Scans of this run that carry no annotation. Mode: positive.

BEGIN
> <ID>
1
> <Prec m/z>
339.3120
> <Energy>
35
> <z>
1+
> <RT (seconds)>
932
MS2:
210.2344[129]
252.2554[34]
280.2343[1000]
END

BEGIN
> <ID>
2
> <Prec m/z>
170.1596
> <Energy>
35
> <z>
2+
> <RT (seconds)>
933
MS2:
58.1858[218]
59.1867[260]
60.2584[59]
140.7459[34]
238.1655[1000]
239.2097[147]
252.2030[224]
253.3230[31]
280.2924[93]
281.1893[27]
282.2791[25]
END

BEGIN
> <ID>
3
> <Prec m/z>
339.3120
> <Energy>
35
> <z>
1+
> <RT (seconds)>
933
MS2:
210.1653[196]
211.2696[111]
252.2701[44]
253.2339[38]
280.2961[999]
281.2313[1000]
END

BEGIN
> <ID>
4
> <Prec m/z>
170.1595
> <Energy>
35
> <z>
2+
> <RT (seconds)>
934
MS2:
58.1959[237]
59.1876[312]
60.1890[71]
72.2507[34]
89.2060[136]
140.6051[32]
141.2938[22]
151.0367[22]
182.1006[25]
238.1822[1000]
239.2476[167]
252.2152[322]
253.2925[39]
266.2203[29]
268.3177[26]
280.2750[100]
281.2375[24]
END

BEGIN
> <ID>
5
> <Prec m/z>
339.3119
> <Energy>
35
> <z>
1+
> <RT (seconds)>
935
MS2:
210.2106[170]
252.3171[38]
280.1984[1000]
END

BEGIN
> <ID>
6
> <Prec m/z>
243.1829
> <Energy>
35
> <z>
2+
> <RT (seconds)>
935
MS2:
81.1563[24]
84.1677[20]
102.1326[345]
123.1625[180]
128.0604[21]
225.1418[24]
302.2064[1000]
303.2908[21]
424.2617[127]
END

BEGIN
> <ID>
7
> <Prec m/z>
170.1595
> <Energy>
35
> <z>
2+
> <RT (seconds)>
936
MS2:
58.1846[256]
59.2003[358]
60.1834[92]
140.6250[58]
182.1552[20]
210.2645[28]
238.1803[1000]
239.2943[160]
252.1735[423]
253.2647[65]
266.3146[35]
280.2624[146]
281.2360[27]
282.2897[24]
END

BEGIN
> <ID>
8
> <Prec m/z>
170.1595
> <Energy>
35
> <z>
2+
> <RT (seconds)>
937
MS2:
58.1594[288]
59.2175[341]
60.1949[104]
72.1121[64]
89.1151[328]
128.9669[37]
140.8365[68]
151.1044[45]
182.1528[30]
210.2635[29]
238.2088[1000]
239.2047[151]
252.2096[508]
253.2576[71]
266.1762[42]
268.2686[24]
280.3185[134]
281.2330[63]
END

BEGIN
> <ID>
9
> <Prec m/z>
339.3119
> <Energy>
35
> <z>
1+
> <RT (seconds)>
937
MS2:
210.2499[236]
252.3207[48]
280.2464[1000]
END

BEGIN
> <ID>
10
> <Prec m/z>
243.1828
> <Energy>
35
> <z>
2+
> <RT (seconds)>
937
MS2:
102.1524[371]
123.2605[185]
225.1319[28]
302.2272[1000]
303.1497[48]
424.2951[142]
END

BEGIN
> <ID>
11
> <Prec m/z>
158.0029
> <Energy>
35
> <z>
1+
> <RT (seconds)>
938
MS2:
107.0446[294]
117.0405[1000]
END

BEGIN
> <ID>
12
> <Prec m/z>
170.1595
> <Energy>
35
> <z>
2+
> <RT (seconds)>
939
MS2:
58.1624[348]
59.1701[459]
60.3137[167]
72.2151[127]
89.1672[641]
129.0276[76]
130.1162[66]
140.8335[143]
151.1236[97]
153.1844[55]
238.2368[1000]
239.1826[150]
252.1984[888]
253.3196[112]
266.2402[57]
280.2564[278]
281.2753[69]
282.3641[54]
END

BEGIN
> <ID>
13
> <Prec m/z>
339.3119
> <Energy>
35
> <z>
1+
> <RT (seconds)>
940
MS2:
210.1625[311]
252.2438[56]
280.2401[1000]
END

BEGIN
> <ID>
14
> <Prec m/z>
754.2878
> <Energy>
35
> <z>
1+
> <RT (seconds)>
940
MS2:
276.1308[296]
294.0415[43]
478.5530[63]
479.1901[1000]
END

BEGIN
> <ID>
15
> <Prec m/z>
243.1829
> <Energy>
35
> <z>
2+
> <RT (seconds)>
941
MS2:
81.1280[26]
84.1252[26]
102.1348[364]
123.2424[189]
197.1779[32]
201.0867[21]
201.9990[22]
225.0839[86]
302.1984[1000]
303.2682[82]
424.3253[178]
END

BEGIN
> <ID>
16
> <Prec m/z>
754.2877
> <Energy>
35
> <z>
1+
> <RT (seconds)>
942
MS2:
276.0783[255]
294.0595[39]
479.0396[1000]
END

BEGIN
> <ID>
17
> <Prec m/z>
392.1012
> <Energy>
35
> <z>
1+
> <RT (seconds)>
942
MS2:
126.0957[41]
144.0907[1000]
149.1009[51]
278.7994[22]
306.1149[504]
348.1570[151]
374.0884[109]
END

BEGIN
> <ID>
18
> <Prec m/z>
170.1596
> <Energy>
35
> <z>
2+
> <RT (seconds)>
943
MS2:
58.1845[297]
59.1658[381]
60.1852[161]
112.7821[27]
129.1051[26]
140.7015[136]
182.2279[47]
210.2545[72]
238.2015[769]
239.2425[39]
252.2024[1000]
253.1835[69]
266.2325[83]
280.2147[356]
281.1117[35]
282.3459[38]
END

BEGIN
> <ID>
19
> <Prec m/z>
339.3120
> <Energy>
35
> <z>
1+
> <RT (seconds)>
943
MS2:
210.2057[359]
252.2984[70]
280.1974[1000]
END

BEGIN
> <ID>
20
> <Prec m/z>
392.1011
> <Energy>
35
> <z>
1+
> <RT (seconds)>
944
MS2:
126.1132[48]
144.0911[1000]
145.1093[90]
149.0879[33]
306.1258[494]
307.1072[79]
348.1456[156]
349.1941[20]
374.0999[96]
375.1401[21]
END

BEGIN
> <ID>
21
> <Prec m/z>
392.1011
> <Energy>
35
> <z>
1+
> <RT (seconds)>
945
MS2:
126.1347[43]
144.0921[1000]
145.0996[68]
306.1477[485]
307.1438[71]
348.1726[174]
349.2369[23]
374.0871[87]
END

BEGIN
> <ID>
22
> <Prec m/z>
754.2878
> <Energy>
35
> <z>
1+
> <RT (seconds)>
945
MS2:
276.1190[325]
293.9385[66]
479.0990[1000]
END

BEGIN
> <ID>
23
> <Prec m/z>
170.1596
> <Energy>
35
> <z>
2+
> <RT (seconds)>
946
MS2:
58.1885[321]
59.1854[415]
60.2071[159]
110.1660[22]
128.9612[34]
140.6540[103]
142.0826[27]
182.1597[50]
210.3239[63]
238.2039[698]
239.2797[50]
252.2234[1000]
253.3276[70]
266.1891[58]
268.3030[22]
280.2329[367]
281.2195[64]
282.2021[33]
END

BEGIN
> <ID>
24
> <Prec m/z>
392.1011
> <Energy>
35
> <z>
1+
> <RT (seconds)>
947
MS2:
126.1002[46]
144.0928[1000]
145.1879[62]
149.0466[21]
306.1146[499]
307.1158[60]
348.1087[161]
374.0820[82]
END

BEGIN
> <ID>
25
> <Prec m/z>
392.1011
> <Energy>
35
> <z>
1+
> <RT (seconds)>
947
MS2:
126.0796[40]
144.0949[1000]
145.1802[71]
306.1584[502]
307.1010[68]
348.1296[162]
349.1535[26]
374.1003[92]
END

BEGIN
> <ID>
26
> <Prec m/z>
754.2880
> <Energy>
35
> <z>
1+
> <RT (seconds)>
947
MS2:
276.0541[329]
293.9547[57]
479.0363[1000]
END

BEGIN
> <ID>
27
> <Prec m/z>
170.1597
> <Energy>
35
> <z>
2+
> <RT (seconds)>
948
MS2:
58.1730[292]
59.1904[417]
60.2138[170]
110.0771[38]
112.7853[26]
129.0995[42]
140.7584[101]
152.0217[29]
182.1520[29]
210.1279[52]
238.2349[618]
239.2468[55]
252.2382[1000]
253.2221[95]
266.3032[81]
280.2674[334]
281.1957[60]
282.2730[26]
END

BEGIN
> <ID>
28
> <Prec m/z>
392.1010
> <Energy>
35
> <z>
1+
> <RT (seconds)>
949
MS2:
126.1118[34]
144.0786[1000]
145.0968[67]
149.1002[28]
306.1058[516]
307.2589[58]
348.1224[132]
349.0862[24]
374.1153[96]
END

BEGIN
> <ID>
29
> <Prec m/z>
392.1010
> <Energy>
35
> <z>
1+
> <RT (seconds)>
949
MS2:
126.1311[40]
144.0959[1000]
145.1079[60]
306.1086[434]
307.1928[52]
348.0923[147]
374.0948[75]
END

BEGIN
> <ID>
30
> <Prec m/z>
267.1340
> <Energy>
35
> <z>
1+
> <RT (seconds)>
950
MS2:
138.0676[795]
221.0948[137]
249.0565[44]
250.1424[1000]
END

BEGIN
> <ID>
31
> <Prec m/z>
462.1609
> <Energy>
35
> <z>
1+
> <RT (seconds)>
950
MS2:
147.0796[1000]
264.9712[66]
280.9796[45]
281.9501[108]
282.7478[607]
END

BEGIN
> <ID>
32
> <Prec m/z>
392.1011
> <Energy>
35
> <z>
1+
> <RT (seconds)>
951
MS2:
126.0704[47]
144.0914[1000]
145.1061[63]
149.0354[71]
278.8813[26]
306.1478[489]
307.2517[66]
348.0728[151]
374.0843[98]
END

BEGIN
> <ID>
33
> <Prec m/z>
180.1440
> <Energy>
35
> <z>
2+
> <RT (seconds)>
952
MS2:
58.2056[367]
59.1997[403]
60.1912[164]
72.2307[33]
150.7158[29]
201.2162[127]
202.2627[50]
210.1546[33]
216.2016[722]
217.2172[44]
244.3044[49]
286.2169[1000]
287.2456[90]
288.2986[34]
300.2519[472]
301.1625[325]
302.2691[62]
END

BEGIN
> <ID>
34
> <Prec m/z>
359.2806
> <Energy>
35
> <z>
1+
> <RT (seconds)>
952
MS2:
244.2627[383]
272.3283[123]
300.1964[1000]
END

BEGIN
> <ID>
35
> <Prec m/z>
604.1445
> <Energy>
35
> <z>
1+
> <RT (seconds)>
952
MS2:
207.1605[32]
236.0779[43]
264.0247[724]
274.1039[41]
297.1871[60]
322.0912[37]
339.1219[65]
372.0835[83]
393.0691[317]
404.9131[28]
422.8191[46]
457.0657[452]
468.1269[254]
475.0739[721]
486.1998[72]
511.2386[80]
529.1512[403]
586.0591[1000]
END

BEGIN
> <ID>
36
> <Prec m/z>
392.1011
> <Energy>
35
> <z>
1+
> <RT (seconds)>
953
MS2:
126.1279[43]
144.1108[1000]
145.1683[77]
306.1233[489]
307.1302[81]
348.1748[152]
349.1246[25]
374.0790[89]
END

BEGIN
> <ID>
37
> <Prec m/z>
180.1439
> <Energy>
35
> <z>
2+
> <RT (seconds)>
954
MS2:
58.2016[468]
59.1925[493]
60.2108[185]
150.8382[56]
163.0170[39]
201.1695[143]
202.2593[83]
210.1708[53]
216.1430[697]
217.2535[137]
218.2404[42]
244.2340[75]
286.2023[1000]
287.2231[227]
288.2142[75]
300.2459[463]
301.2560[337]
302.1806[95]
END

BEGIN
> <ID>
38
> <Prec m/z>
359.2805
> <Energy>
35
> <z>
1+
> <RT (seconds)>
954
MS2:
244.1994[395]
272.3142[130]
300.1989[1000]
END

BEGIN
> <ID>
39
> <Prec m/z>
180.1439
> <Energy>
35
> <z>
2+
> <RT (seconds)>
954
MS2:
58.1573[403]
59.2090[397]
60.1882[197]
150.6735[34]
201.1485[138]
202.2245[89]
210.1641[36]
216.1654[763]
217.2458[96]
218.2875[36]
244.1959[52]
245.2093[26]
286.1737[1000]
287.2477[179]
288.2970[35]
300.2043[461]
301.1629[369]
302.3165[98]
END

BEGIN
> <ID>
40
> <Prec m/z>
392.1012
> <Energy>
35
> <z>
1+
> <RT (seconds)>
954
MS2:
126.0618[46]
144.0619[1000]
149.0742[68]
278.9402[24]
306.1500[523]
348.1017[155]
374.0956[100]
END

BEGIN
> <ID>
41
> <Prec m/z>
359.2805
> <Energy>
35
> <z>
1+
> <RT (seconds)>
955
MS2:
244.2247[422]
245.2210[226]
272.3038[128]
273.2824[81]
300.2857[1000]
301.2063[635]
END

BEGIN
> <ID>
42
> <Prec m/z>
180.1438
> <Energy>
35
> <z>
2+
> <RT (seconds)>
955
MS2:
58.1683[389]
59.1968[386]
60.1605[163]
72.1353[20]
150.8449[40]
201.2314[118]
202.2164[60]
210.1812[40]
216.1766[701]
217.2373[84]
244.2275[76]
286.2112[1000]
287.2022[188]
288.2310[60]
300.2272[500]
301.2267[354]
302.1763[94]
303.2051[25]
END

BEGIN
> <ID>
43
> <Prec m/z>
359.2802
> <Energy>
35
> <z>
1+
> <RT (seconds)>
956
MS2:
244.2097[403]
272.2647[129]
300.1947[1000]
END

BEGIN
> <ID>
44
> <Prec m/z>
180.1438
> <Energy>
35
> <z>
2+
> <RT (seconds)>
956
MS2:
58.1550[398]
59.1598[401]
60.2000[202]
150.7354[46]
201.1839[129]
202.2538[69]
210.2199[24]
216.2049[737]
217.2326[70]
218.3120[22]
244.1069[58]
286.1830[1000]
287.2113[269]
288.3625[44]
300.2196[403]
301.2096[340]
302.2613[88]
END

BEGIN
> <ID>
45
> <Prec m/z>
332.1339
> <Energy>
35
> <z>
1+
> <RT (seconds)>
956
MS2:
144.9641[75]
153.1556[103]
163.0586[64]
169.9961[173]
173.1653[39]
180.0720[637]
193.1768[45]
215.1708[36]
218.9518[1000]
231.1316[29]
233.0567[27]
243.0946[42]
260.9720[540]
278.9657[690]
297.1298[33]
313.9867[66]
314.8091[165]
END

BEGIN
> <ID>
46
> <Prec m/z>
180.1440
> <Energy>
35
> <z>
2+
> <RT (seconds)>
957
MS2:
58.1607[399]
59.1856[398]
60.2090[192]
141.7512[30]
150.9725[26]
201.2229[129]
202.1643[69]
210.4071[28]
216.2261[750]
217.1967[121]
218.2475[26]
244.2659[70]
286.1931[1000]
287.3013[208]
288.3343[62]
300.2391[438]
301.2289[338]
302.3509[113]
END

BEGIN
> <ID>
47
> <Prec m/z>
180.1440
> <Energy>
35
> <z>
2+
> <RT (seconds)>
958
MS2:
58.1547[415]
59.1874[444]
60.1619[220]
150.6647[35]
201.1927[139]
202.2449[59]
210.1713[28]
216.1518[740]
217.2797[133]
218.2781[25]
244.2726[47]
286.2250[1000]
287.2301[183]
288.2528[48]
300.2596[493]
301.2049[396]
302.2139[71]
303.2284[27]
END

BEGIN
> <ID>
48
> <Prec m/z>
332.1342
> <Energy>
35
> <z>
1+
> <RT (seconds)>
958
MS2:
145.0345[89]
153.1387[82]
162.0759[38]
163.0310[85]
170.0017[154]
173.1037[37]
180.1200[649]
193.0310[40]
200.8198[56]
219.0525[1000]
231.1259[27]
233.1053[42]
243.1133[46]
260.9122[444]
278.9508[626]
297.0014[29]
314.1540[65]
314.8469[136]
END

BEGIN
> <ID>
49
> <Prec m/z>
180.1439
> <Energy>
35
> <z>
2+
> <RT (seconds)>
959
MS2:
58.1535[411]
59.1840[538]
60.1777[234]
120.1217[35]
201.2162[133]
202.2137[64]
210.1543[47]
216.1849[824]
217.1202[134]
218.1260[44]
244.2292[70]
286.1763[1000]
287.3389[232]
288.3996[44]
300.2415[536]
301.1380[342]
302.2499[138]
303.2212[23]
END

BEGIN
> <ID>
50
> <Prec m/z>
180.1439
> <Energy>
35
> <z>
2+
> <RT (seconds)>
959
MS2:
58.1414[369]
59.1595[427]
60.1824[211]
141.5724[33]
150.8181[34]
201.2442[107]
202.2421[86]
210.1381[47]
216.1685[796]
217.2518[161]
218.2742[53]
244.1848[38]
286.1852[1000]
287.2436[254]
288.3269[52]
300.2126[549]
301.1611[376]
302.2868[117]
END

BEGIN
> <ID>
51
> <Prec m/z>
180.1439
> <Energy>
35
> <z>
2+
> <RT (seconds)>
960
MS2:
58.1455[556]
59.2124[752]
60.2120[315]
150.9330[85]
201.1990[149]
202.3073[158]
210.2571[53]
216.2198[802]
217.1894[459]
218.2079[55]
244.3048[53]
286.2751[1000]
287.2097[865]
288.2068[111]
300.3480[485]
301.2427[540]
302.1887[327]
303.2759[86]
END

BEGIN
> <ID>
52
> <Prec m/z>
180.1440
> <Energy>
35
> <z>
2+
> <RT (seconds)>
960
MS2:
58.1823[381]
59.1870[451]
60.1768[169]
120.2577[27]
150.6167[39]
201.1942[135]
202.2445[51]
210.2194[40]
216.2029[707]
217.2401[139]
218.2433[30]
244.2329[33]
286.2072[1000]
287.2474[163]
288.2193[44]
300.2599[436]
301.2384[295]
302.2144[136]
END

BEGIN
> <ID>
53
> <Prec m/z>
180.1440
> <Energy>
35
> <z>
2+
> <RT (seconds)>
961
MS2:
58.1625[406]
59.1542[488]
60.1784[183]
120.0648[31]
150.6876[54]
201.1603[155]
202.2410[73]
210.2479[38]
216.2225[844]
217.1952[113]
244.2101[91]
286.2003[1000]
287.2680[209]
288.2128[52]
300.2487[478]
301.1389[400]
302.2481[123]
303.2957[27]
END

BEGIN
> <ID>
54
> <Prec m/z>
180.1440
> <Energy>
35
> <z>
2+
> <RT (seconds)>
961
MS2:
58.1757[589]
59.1647[642]
60.1596[337]
151.2745[50]
201.1923[168]
202.2988[125]
210.1511[48]
216.2507[838]
217.1795[531]
218.1689[50]
244.2558[43]
286.2052[970]
287.2053[1000]
288.2880[121]
300.2803[398]
301.2439[652]
302.2629[345]
303.2907[62]
END

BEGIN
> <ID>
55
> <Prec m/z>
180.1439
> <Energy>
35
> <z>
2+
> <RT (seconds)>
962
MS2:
58.1547[461]
59.1680[491]
60.1629[252]
150.6374[28]
201.1564[150]
202.2166[107]
210.2843[58]
216.2115[836]
217.2083[120]
218.2357[44]
244.2334[73]
286.2035[1000]
287.1898[177]
288.3485[70]
300.2743[510]
301.2031[407]
302.3134[124]
303.3555[26]
END

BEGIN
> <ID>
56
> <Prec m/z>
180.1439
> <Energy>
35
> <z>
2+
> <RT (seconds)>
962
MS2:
58.1860[386]
59.1732[453]
60.1919[192]
150.7400[63]
201.1954[168]
202.2210[85]
210.2003[42]
216.2087[745]
217.1626[113]
218.2725[28]
244.3342[60]
286.1775[1000]
287.1796[174]
288.2775[39]
300.2255[445]
301.1939[363]
302.2174[104]
303.2526[22]
END

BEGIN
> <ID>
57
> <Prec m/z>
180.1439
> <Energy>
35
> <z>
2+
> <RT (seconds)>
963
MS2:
58.1654[519]
59.1869[625]
60.1530[313]
150.8891[74]
201.1579[167]
202.1667[160]
216.2037[860]
217.1948[392]
218.2754[56]
244.1315[66]
245.2426[45]
286.2399[1000]
287.1952[733]
288.2491[94]
300.2526[507]
301.1985[625]
302.1829[321]
303.2354[66]
END

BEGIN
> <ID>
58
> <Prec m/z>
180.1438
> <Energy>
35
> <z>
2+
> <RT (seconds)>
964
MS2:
58.1794[361]
59.1573[464]
60.2523[231]
129.7299[24]
150.7070[28]
201.2022[112]
202.2079[45]
210.2256[30]
216.2047[750]
217.2416[117]
218.2043[28]
244.2522[70]
286.1897[1000]
287.3001[237]
288.1740[68]
300.2121[460]
301.2080[325]
302.2798[91]
END

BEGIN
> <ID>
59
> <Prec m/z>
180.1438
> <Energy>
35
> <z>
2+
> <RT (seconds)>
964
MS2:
58.1545[420]
59.1623[452]
60.1878[193]
150.6209[28]
201.2559[128]
202.2802[69]
210.2047[24]
216.1490[739]
217.2058[118]
218.2435[23]
244.1696[38]
286.2208[1000]
287.2146[196]
288.2847[62]
300.2451[442]
301.2313[345]
302.2619[113]
303.3365[25]
END

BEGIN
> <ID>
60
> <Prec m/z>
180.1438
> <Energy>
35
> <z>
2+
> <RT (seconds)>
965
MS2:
58.2082[570]
59.2176[614]
60.2007[293]
150.9303[68]
201.2465[166]
202.1617[145]
210.2490[42]
216.1925[839]
217.1949[444]
244.2151[55]
245.3110[49]
286.1929[1000]
287.2392[756]
288.2579[109]
300.2295[469]
301.2086[635]
302.1903[302]
303.2729[72]
END

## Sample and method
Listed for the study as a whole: Physcomitrium patens, blank sample
Instrument: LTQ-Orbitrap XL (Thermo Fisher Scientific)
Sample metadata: treatment: control; organism: Physcomitrium patens; tissue: gametophore; strain: Gransden
Study: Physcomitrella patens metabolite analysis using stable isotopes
